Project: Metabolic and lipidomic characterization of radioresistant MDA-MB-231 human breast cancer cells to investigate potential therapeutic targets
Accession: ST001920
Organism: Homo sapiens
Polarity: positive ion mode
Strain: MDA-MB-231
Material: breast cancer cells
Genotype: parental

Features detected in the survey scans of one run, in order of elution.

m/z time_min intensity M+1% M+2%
668.0 1.07 2.1e4 - -
792.4 1.07 2.0e4 - -
795.9 1.07 1.9e4 - -
959.5 1.07 1.8e4 - -
688.0 1.07 1.7e4 - -
1043.5 1.07 1.7e4 - -
836.5 1.07 1.6e4 - -
686.7 1.07 1.6e4 - -
1035.5 1.07 2.6e4 - -
776.5 1.07 2.2e4 - -
522.8 1.07 1.7e4 - -
614.9 1.07 1.6e4 - -
1039.6 1.07 2.2e4 - -
757.9 1.08 2.1e4 - -
775.6 1.08 1.9e4 - -
687.6 1.08 1.9e4 - -
744.4 1.08 1.8e4 - -
631.0 1.08 1.7e4 - -
752.4 1.08 1.7e4 - -
794.2 1.08 1.6e4 - -
794.5 1.08 2.7e4 - -
720.0 1.08 2.5e4 - -
703.5 1.08 2.3e4 - -
774.7 1.08 2.3e4 - -
612.2 1.08 2.2e4 - -
598.9 1.08 2.2e4 - -
1069.9 1.08 1.8e4 - -
985.3 1.08 3.1e4 - -
612.1 1.08 2.6e4 61 -
598.6 1.08 1.9e4 - -
703.9 1.08 1.8e4 - -
822.4 1.08 1.7e4 - -
750.4 1.08 1.7e4 - -
813.5 1.08 1.7e4 - -
810.7 1.08 3.0e4 73 -
721.4 1.08 2.7e4 - -
508.8 1.08 2.3e4 - -
719.5 1.08 2.2e4 - -
748.5 1.08 2.0e4 - -
707.6 1.08 1.9e4 - -
681.1 1.08 1.8e4 - -
718.9 1.08 1.8e4 - -
600.8 1.08 1.6e4 - -
586.1 1.08 1.6e4 - -
734.5 1.08 3.3e4 - -
896.0 1.08 2.9e4 - -
585.0 1.08 2.2e4 - -
772.5 1.08 2.1e4 - -
1085.5 1.08 1.7e4 - -
1021.9 1.08 1.7e4 - -
746.5 1.09 3.4e4 - -
1009.8 1.09 3.1e4 - -
895.5 1.09 3.1e4 - -
593.3 1.09 1.9e4 - -
641.1 1.09 1.6e4 - -
1040.1 1.09 1.6e4 - -
762.5 1.09 3.4e4 - -
706.6 1.09 2.8e4 - -
775.9 1.09 2.0e4 - -
792.6 1.09 1.9e4 77 -
1070.5 1.09 1.6e4 - -
580.9 1.09 1.6e4 - -
745.5 1.09 1.6e4 - -
798.8 1.09 2.7e4 - -
834.2 1.09 2.4e4 - -
1168.3 1.09 2.3e4 - -
565.1 1.09 2.0e4 - -
626.1 1.09 2.0e4 - -
1058.1 1.09 1.9e4 - -
504.6 1.09 1.9e4 - -
791.7 1.09 1.8e4 - -
807.6 1.09 1.7e4 - -
746.5 1.09 3.2e4 - -
985.2 1.09 2.6e4 - -
1055.0 1.09 1.9e4 - -
608.0 1.09 1.9e4 - -
591.1 1.09 1.8e4 - -
480.6 1.09 1.6e4 - -
670.2 1.09 1.6e4 - -
625.0 1.09 2.5e4 - -
809.9 1.09 2.0e4 67 -
770.7 1.09 1.7e4 - -
607.3 1.09 1.7e4 - -
984.4 1.09 1.6e4 - -
595.3 1.10 3.0e4 41 -
585.1 1.10 2.7e4 60 -
895.4 1.10 2.6e4 - -
747.6 1.10 2.6e4 73 -
943.9 1.10 1.9e4 - -
537.3 1.10 1.8e4 - -
769.4 1.10 1.7e4 - -
1028.5 1.10 1.6e4 - -
733.8 1.10 3.0e4 - -
1168.3 1.10 2.1e4 - -
783.0 1.10 2.0e4 - -
595.9 1.10 2.0e4 62 -
597.5 1.10 1.8e4 - -
813.7 1.10 1.7e4 - -
987.4 1.10 1.6e4 - -
800.1 1.10 3.0e4 - -
595.9 1.10 2.7e4 - -
1036.0 1.10 2.6e4 85 -
685.1 1.10 2.3e4 - -
817.9 1.10 2.0e4 - -
1070.2 1.10 1.9e4 - -
575.9 1.10 1.8e4 - -
777.0 1.10 1.7e4 - -
1038.5 1.10 2.2e4 - -
616.5 1.10 1.7e4 - -
1070.8 1.10 1.7e4 96 -
826.0 1.10 1.7e4 - -
600.5 1.10 1.7e4 - -
797.1 1.10 2.5e4 - -
522.4 1.10 2.1e4 - -
626.9 1.10 2.1e4 - -
677.0 1.10 1.9e4 - -
1027.7 1.10 1.9e4 - -
1155.9 1.10 1.8e4 - -
986.5 1.10 1.7e4 - -
824.0 1.10 1.7e4 - -
1021.5 1.10 1.7e4 - -
704.5 1.11 2.9e4 - -
806.5 1.11 2.8e4 - -
783.8 1.11 2.8e4 - -
592.9 1.11 2.5e4 - -
772.6 1.11 2.4e4 - -
1169.4 1.11 2.2e4 - -
684.1 1.11 1.7e4 - -
594.9 1.11 3.5e4 - -
590.8 1.11 1.9e4 58 -
834.6 1.11 1.9e4 - -
1042.8 1.11 1.6e4 - -
796.4 1.11 2.2e4 - -
1044.8 1.11 1.8e4 - -
744.4 1.11 1.8e4 - -
686.0 1.11 1.7e4 - -
607.6 1.11 1.6e4 - -
801.8 1.11 3.5e4 - -
564.2 1.11 2.9e4 - -
718.5 1.11 2.7e4 70 -
986.3 1.11 2.3e4 - -
627.1 1.11 2.0e4 - -
1032.4 1.11 1.9e4 64 -
812.1 1.11 1.8e4 - -
1042.4 1.11 1.8e4 - -
1042.4 1.11 1.8e4 - -
633.1 1.11 1.8e4 - -
599.1 1.11 1.6e4 - -
684.1 1.11 2.3e4 - -
576.8 1.11 2.2e4 - -
609.3 1.11 2.0e4 - -
608.4 1.11 2.0e4 - -
1019.2 1.11 1.7e4 - -
677.0 1.11 1.7e4 - -
579.7 1.11 1.6e4 - -
1014.0 1.12 2.8e4 - -
783.6 1.12 2.8e4 - -
1035.2 1.12 2.6e4 - -
1098.0 1.12 1.8e4 - -
1044.0 1.12 1.7e4 - -
820.5 1.12 3.5e4 - -
611.0 1.12 3.4e4 - -
808.8 1.12 2.5e4 56 -
1008.3 1.12 2.1e4 - -
780.3 1.12 1.9e4 51 -
593.7 1.12 1.8e4 - -
1019.6 1.12 1.7e4 - -
676.0 1.12 1.6e4 - -
594.4 1.12 3.3e4 - -
610.1 1.12 2.7e4 - -
985.2 1.12 2.3e4 70 -
730.6 1.12 1.8e4 - -
919.1 1.12 1.7e4 - -
1015.5 1.12 1.6e4 - -
532.2 1.12 3.2e4 - -
1036.8 1.12 2.9e4 - -
820.7 1.12 2.7e4 - -
676.2 1.12 2.1e4 - -
563.7 1.12 2.1e4 - -
810.2 1.12 2.1e4 - -
792.3 1.12 2.0e4 - -
533.0 1.12 1.9e4 - -
626.9 1.12 1.9e4 - -
844.4 1.12 1.8e4 - -
1060.5 1.12 1.6e4 - -
759.6 1.13 3.5e4 - -
734.7 1.13 2.9e4 70 -
832.4 1.13 2.2e4 - -
580.0 1.13 1.7e4 - -
816.8 1.13 2.9e4 - -
584.7 1.13 1.9e4 - -
813.7 1.13 1.7e4 - -
1015.5 1.13 1.6e4 - -
795.5 1.13 2.6e4 - -
895.6 1.13 2.6e4 - -
611.3 1.13 2.4e4 - -
1054.1 1.13 2.1e4 - -
671.3 1.13 2.0e4 - -
833.9 1.13 1.9e4 - -
944.1 1.13 1.8e4 - -
